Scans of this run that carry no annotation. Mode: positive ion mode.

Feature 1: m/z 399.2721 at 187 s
62.046 4
66.948 4
70.065 4
74.963 3
91.867 4
130.086 5
155.188 4
399.272 100

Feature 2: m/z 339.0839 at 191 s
56.020 1
71.050 2
73.029 2
84.081 2
89.060 3
118.856 1
249.975 2
295.094 2
321.167 3
322.202 3
339.084 100

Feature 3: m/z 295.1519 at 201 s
107.049 5
173.060 3
207.081 5
221.096 31
225.091 21
239.107 3
249.091 57
250.094 5
253.086 12
267.102 100
268.105 11
277.086 17
295.151 8

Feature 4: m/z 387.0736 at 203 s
67.054 27
158.199 36
197.129 35
325.074 42
343.085 56
369.064 100
387.074 36

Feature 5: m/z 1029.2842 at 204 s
61.965 4
91.869 6
325.075 34
343.085 38
348.801 5
354.943 6
369.065 100
370.067 11
387.076 77
388.081 6

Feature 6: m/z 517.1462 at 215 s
59.051 5
88.108 5
89.059 6
109.028 6
129.064 6
204.837 6
221.215 7
289.976 7
318.266 7
473.157 19
476.816 7
483.927 7
493.859 6
517.147 100

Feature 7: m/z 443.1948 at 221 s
118.086 4
160.097 7
223.064 3
241.075 33
259.085 100
260.089 7
277.096 57
278.099 3
302.195 3
443.195 27

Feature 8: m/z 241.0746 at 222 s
56.965 8
119.049 5
141.023 2
147.043 6
167.037 5
173.048 2
179.036 2
185.048 27
197.048 8
199.075 5
203.059 21
211.063 9
213.092 4
215.095 2
223.062 24
229.074 4
241.074 100

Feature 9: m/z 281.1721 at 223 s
50.956 3
88.117 3
91.866 5
97.064 4
195.848 3
241.074 19
259.085 45
263.071 18
263.163 7
264.159 3
276.025 3
277.097 20
281.172 100

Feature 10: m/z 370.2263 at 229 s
58.065 4
89.917 4
105.070 7
370.229 100

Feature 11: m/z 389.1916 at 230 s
70.896 9
101.022 10
104.071 38
232.133 23
389.192 100

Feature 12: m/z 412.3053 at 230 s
82.065 4
84.081 6
123.043 5
130.087 6
188.156 4
204.846 5
315.091 5
412.310 100

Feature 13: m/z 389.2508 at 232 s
104.070 4
112.994 3
236.810 3
262.172 3
389.250 100

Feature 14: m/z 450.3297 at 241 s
110.071 13
219.887 4
346.307 5
450.334 100

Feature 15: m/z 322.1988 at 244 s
68.964 3
81.070 10
93.070 7
95.085 10
97.101 7
107.085 7
109.101 6
121.101 6
123.117 6
133.101 6
135.117 6
147.116 7
322.199 100

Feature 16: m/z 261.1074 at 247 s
81.070 4
93.069 3
105.069 4
107.086 4
119.086 4
147.953 3
177.963 3
223.094 3
243.097 11
251.124 5
261.108 100

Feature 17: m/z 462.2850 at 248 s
80.094 6
136.062 8
152.057 11
190.087 8
210.129 6
222.237 6
462.286 100

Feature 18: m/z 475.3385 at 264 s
52.082 5
91.868 12
109.101 7
123.042 7
180.203 9
187.232 7
475.343 100

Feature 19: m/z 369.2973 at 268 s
58.065 4
73.096 3
79.054 3
91.867 4
369.298 100

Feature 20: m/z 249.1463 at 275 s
53.970 5
55.055 5
64.058 5
79.055 8
81.070 13
91.054 7
93.070 13
95.086 9
107.085 17
119.085 7
121.064 5
121.101 17
123.079 5
133.102 8
135.080 7
135.117 12
145.101 9
146.060 9
175.147 13
185.049 6
203.058 11
249.146 100

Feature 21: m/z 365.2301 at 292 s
223.801 5
365.229 100

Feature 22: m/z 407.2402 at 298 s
50.949 5
55.014 5
91.868 10
107.049 7
264.189 7
295.815 7
348.257 6
407.240 100

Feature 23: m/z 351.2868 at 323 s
87.939 6
95.086 6
247.770 6
351.287 100

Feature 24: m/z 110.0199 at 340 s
67.055 9
72.937 4
77.999 14
81.070 4
86.006 4
87.004 100
88.004 4
90.948 4
96.009 10

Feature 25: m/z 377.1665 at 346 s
56.965 32
152.953 12
170.963 41
188.974 13
271.339 5
281.179 18
295.194 53
299.190 77
307.768 5
313.204 17
317.202 17
359.156 15
368.868 5
377.167 100

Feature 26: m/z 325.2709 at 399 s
52.963 6
91.868 13
94.016 6
325.271 100

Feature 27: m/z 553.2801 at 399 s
60.084 3
91.869 6
523.270 17
553.282 100

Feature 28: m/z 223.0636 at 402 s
53.042 20
81.070 36
95.086 32
96.916 27
109.101 36
112.120 25
166.997 27
209.012 27
223.064 100

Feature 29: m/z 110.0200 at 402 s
67.055 7
72.937 4
77.999 14
81.070 4
86.006 3
87.004 100
88.004 5
96.009 8

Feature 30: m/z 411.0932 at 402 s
91.867 10
101.127 6
123.090 6
149.096 20
411.094 100

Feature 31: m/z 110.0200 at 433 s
67.055 6
72.937 3
77.999 13
81.070 3
87.004 100
88.004 8
96.009 7
97.010 5

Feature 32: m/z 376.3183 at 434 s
57.070 5
71.086 6
89.060 10
115.930 4
123.116 3
133.086 6
186.816 4
376.319 100

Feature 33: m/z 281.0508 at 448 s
73.047 54
81.070 95
82.945 100
281.050 68

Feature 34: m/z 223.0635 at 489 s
59.214 32
60.555 28
63.246 27
68.483 28
69.510 28
70.950 32
113.722 31
147.223 34
197.443 36
223.063 100

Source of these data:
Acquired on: Q Exactive
Method: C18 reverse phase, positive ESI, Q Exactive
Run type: pooled QC
Project: SD Zoo - Rhino fecal samples 2019
Tags: Rhino, fecal
